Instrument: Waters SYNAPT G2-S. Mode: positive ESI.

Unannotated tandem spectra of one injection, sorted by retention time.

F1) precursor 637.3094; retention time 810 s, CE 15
101.939 13
106.060 15
108.137 23
111.024 25
120.148 13
126.931 19
129.102 100
129.108 15
157.141 13
185.091 26
212.074 15
213.086 16
213.906 13
214.066 15
226.115 23
226.121 17
235.288 23
295.353 26
334.834 14
594.293 14
631.299 20
631.640 20

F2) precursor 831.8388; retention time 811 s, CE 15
110.072 22
129.103 52
136.074 25
147.066 23
207.036 21
221.085 41
267.001 37
281.050 78
281.057 38
282.049 23
341.021 26
355.070 100
356.072 30
357.067 30
723.642 20
760.383 18
787.379 21
816.935 22
820.384 68
821.671 17
824.588 22
830.173 35

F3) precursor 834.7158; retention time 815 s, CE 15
110.072 93
129.102 100
136.063 40
181.099 41
221.085 39
222.088 46
281.051 62
283.052 52
688.957 40
697.772 86
716.367 44
724.091 48
759.849 51
774.851 40
781.745 37
794.256 36
799.858 41
799.983 37
817.198 79
823.442 54
825.962 49
827.879 84

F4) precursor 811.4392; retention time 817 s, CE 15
101.072 59
110.070 74
110.074 72
129.101 100
129.107 47
130.050 38
136.075 49
155.118 38
169.137 52
652.343 39
711.385 41
732.744 42
738.328 41
772.955 63
777.754 41
790.305 43
790.719 56
795.138 55
797.831 43
802.062 39
802.808 39
808.363 41

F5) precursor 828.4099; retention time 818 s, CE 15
110.073 51
129.102 100
136.076 41
204.896 33
389.854 40
422.042 29
557.516 34
754.390 28
779.848 47
786.378 31
789.609 33
792.623 44
808.364 43
810.233 39
811.999 39
820.777 34
820.794 33
821.384 69
823.659 29
824.445 49
825.748 58
828.411 68

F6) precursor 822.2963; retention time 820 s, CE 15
110.072 100
129.103 64
130.049 21
136.062 26
169.133 21
235.121 21
635.300 19
674.326 20
688.308 18
702.181 16
742.883 18
754.755 16
761.121 16
772.144 17
784.002 18
784.774 28
797.536 16
798.871 35
804.980 18
809.207 17
811.406 20
817.897 18

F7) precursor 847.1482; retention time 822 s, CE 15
110.071 94
129.104 100
381.751 42
749.415 34
771.460 40
775.054 42
787.067 49
788.778 42
790.522 34
799.983 46
801.962 56
805.206 75
813.404 43
816.411 50
820.790 37
823.796 50
831.189 49
834.464 38
835.222 38
840.406 37
843.979 37
844.595 49

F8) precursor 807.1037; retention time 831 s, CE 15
109.997 33
110.072 100
125.137 24
127.086 23
129.101 99
130.050 50
143.114 23
201.123 28
213.956 36
296.029 36
694.189 25
723.130 29
763.277 46
775.295 23
775.576 24
777.561 32
781.534 23
784.362 29
786.742 37
791.346 25
792.148 44
792.864 29

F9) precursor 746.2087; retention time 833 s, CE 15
110.070 5
111.052 1
120.081 1
129.101 3
197.166 1
231.040 1
562.287 1
631.341 1
645.167 2
649.312 1
655.781 1
688.219 1
688.237 1
689.205 1
702.933 2
723.000 2
728.194 1
729.352 1
730.608 3
731.164 2
742.370 2
746.210 100

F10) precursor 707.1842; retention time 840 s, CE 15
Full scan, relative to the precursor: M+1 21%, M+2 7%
102.923 1
104.131 1
110.071 1
119.904 1
120.164 1
139.142 1
141.937 1
148.054 1
156.177 1
312.941 1
515.910 1
649.826 1
707.184 100

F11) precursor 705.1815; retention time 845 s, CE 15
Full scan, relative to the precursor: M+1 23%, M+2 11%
705.183 100

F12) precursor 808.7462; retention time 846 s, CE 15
110.072 100
129.102 70
130.050 49
147.079 17
169.100 16
169.135 22
173.129 17
197.126 18
231.097 16
645.818 23
687.113 19
689.198 38
689.209 66
690.207 20
746.564 18
762.327 16
775.954 28
781.973 35
790.976 20
802.392 16
803.402 15
806.892 16

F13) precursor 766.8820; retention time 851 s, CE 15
110.071 97
120.080 83
129.104 94
136.075 100
143.120 35
231.043 30
283.139 33
443.224 36
604.339 30
645.658 31
647.198 31
663.054 57
663.091 47
703.416 51
710.389 30
711.315 36
711.352 34
726.212 52
727.101 40
750.366 32
761.007 36
762.619 34

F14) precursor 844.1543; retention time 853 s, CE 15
110.072 100
129.100 88
129.105 54
130.050 66
136.076 91
506.114 37
692.364 36
784.046 38
787.235 43
791.455 36
793.592 44
803.669 36
806.152 36
811.599 39
812.173 41
820.425 89
829.393 39
831.429 48
837.693 33
838.192 43
840.427 59
841.047 43

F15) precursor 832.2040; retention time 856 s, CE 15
101.072 19
110.070 50
120.081 24
129.101 70
136.077 20
147.066 20
207.030 28
221.085 62
281.051 99
282.050 25
341.015 27
355.070 100
356.075 28
707.241 20
754.249 21
755.788 22
764.954 22
765.976 20
774.182 23
774.667 30
781.620 23
823.555 21

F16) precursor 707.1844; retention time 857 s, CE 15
101.124 3
108.870 3
110.072 3
129.101 3
130.994 5
131.146 4
144.901 3
170.193 2
183.189 3
189.994 3
194.149 3
196.880 3
209.788 3
274.332 6
304.704 4
316.174 3
383.307 4
426.401 3
660.724 2
693.176 3
701.462 2
707.179 100

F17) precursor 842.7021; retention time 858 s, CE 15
110.071 100
120.080 51
127.085 36
129.102 77
136.078 39
143.119 38
159.090 37
199.070 38
547.956 43
695.036 54
714.332 43
785.411 38
815.130 40
818.886 43
821.493 64
823.144 48
832.159 40
832.396 49
834.147 55
836.727 56
837.985 91
840.141 40

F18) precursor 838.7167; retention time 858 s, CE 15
110.070 100
110.074 52
120.082 47
129.102 76
195.078 40
691.986 44
767.905 36
778.583 39
799.508 52
800.654 53
806.391 37
807.313 83
807.871 48
813.105 51
813.952 59
814.794 56
817.473 52
819.205 54
826.066 91
828.320 56
828.352 44
833.180 60

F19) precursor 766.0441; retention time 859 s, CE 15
110.072 63
120.079 61
120.083 45
122.921 93
129.102 100
136.076 82
169.059 37
181.062 42
237.095 43
277.113 40
543.617 42
569.318 44
583.488 36
617.341 38
631.501 70
636.140 40
643.480 45
648.719 43
658.357 52
669.352 38
698.377 38
744.609 42

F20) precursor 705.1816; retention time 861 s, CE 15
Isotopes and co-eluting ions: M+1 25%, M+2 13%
126.081 1
180.108 1
276.846 1
702.739 1
705.182 100

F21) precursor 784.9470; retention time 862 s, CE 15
110.072 87
120.082 100
129.101 99
183.150 90
356.168 57
636.046 53
643.728 55
659.714 74
696.932 98
708.617 57
726.416 53
731.354 60
741.591 68
749.014 54
758.392 57
763.822 58
772.183 61
772.782 61
778.732 94
780.023 60
782.038 54
783.423 65

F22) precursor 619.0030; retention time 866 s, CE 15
101.073 15
107.886 18
120.865 20
127.036 15
129.138 27
129.946 15
140.014 23
140.893 36
145.090 18
150.813 15
150.833 18
153.161 16
177.018 22
192.861 15
208.202 15
276.205 20
299.174 15
343.811 30
388.040 15
432.302 16
449.263 16
619.007 100

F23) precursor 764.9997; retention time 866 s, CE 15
110.072 100
120.083 54
129.100 59
129.105 57
136.078 33
199.107 28
281.119 33
401.309 31
435.379 46
664.312 28
716.391 29
728.707 41
733.031 33
745.370 33
749.949 58
750.125 29
751.618 34
753.884 29
754.622 33
759.379 29
761.078 32
763.398 29

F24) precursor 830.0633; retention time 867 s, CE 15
129.103 100
136.075 58
197.094 30
240.132 21
267.000 27
281.051 55
341.021 28
342.021 20
355.071 86
679.347 20
714.869 21
774.116 22
817.386 22
820.879 20
821.903 26
823.257 23
826.604 29
826.814 30
827.822 20
828.403 19
830.055 92
830.071 28

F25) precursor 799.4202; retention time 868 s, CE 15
110.071 79
120.081 55
129.101 100
130.051 44
136.073 58
226.118 64
354.180 45
523.254 75
614.085 68
681.504 47
683.554 62
704.679 49
732.257 96
752.595 47
764.906 55
768.031 50
769.880 55
771.379 43
773.532 53
774.365 67
784.139 46
790.904 55

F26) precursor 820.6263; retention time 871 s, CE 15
110.071 37
120.082 64
129.103 100
136.078 34
143.082 25
187.147 29
201.119 27
391.698 37
563.949 30
678.567 27
720.034 23
730.368 24
743.534 33
747.148 27
748.894 26
794.517 31
797.000 48
804.104 31
807.144 24
816.492 35
818.031 35
819.083 24

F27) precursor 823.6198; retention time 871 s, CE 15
103.939 45
110.070 45
120.081 75
129.103 100
136.076 70
155.082 41
438.800 41
664.533 42
676.317 57
703.137 43
737.350 54
747.376 40
762.894 46
770.751 40
772.958 53
797.215 53
797.435 54
803.044 48
813.706 75
815.935 98
817.307 44
821.526 62

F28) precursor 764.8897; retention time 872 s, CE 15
110.073 98
120.080 37
129.103 100
155.082 33
159.093 45
451.177 26
515.281 30
590.260 26
593.298 32
633.343 26
649.371 47
697.638 39
698.345 37
710.783 27
713.394 25
754.645 28
755.499 25
756.533 32
757.717 26
759.928 27
759.970 30
760.784 30

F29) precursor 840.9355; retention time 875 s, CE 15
110.071 100
120.080 79
129.103 66
136.076 75
173.126 42
649.148 53
723.197 56
771.909 43
781.597 60
786.832 45
787.028 43
787.436 48
789.125 47
791.210 50
799.421 51
800.045 57
802.780 81
807.557 47
827.400 66
830.132 41
833.035 43
833.434 43

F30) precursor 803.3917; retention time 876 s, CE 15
110.070 58
129.102 100
130.047 30
136.075 66
207.110 27
427.219 28
508.809 32
576.479 34
654.289 28
691.634 32
696.291 36
732.401 55
749.893 31
751.345 38
760.868 28
772.721 33
777.633 39
783.782 29
783.858 39
791.192 29
791.506 39
792.154 36
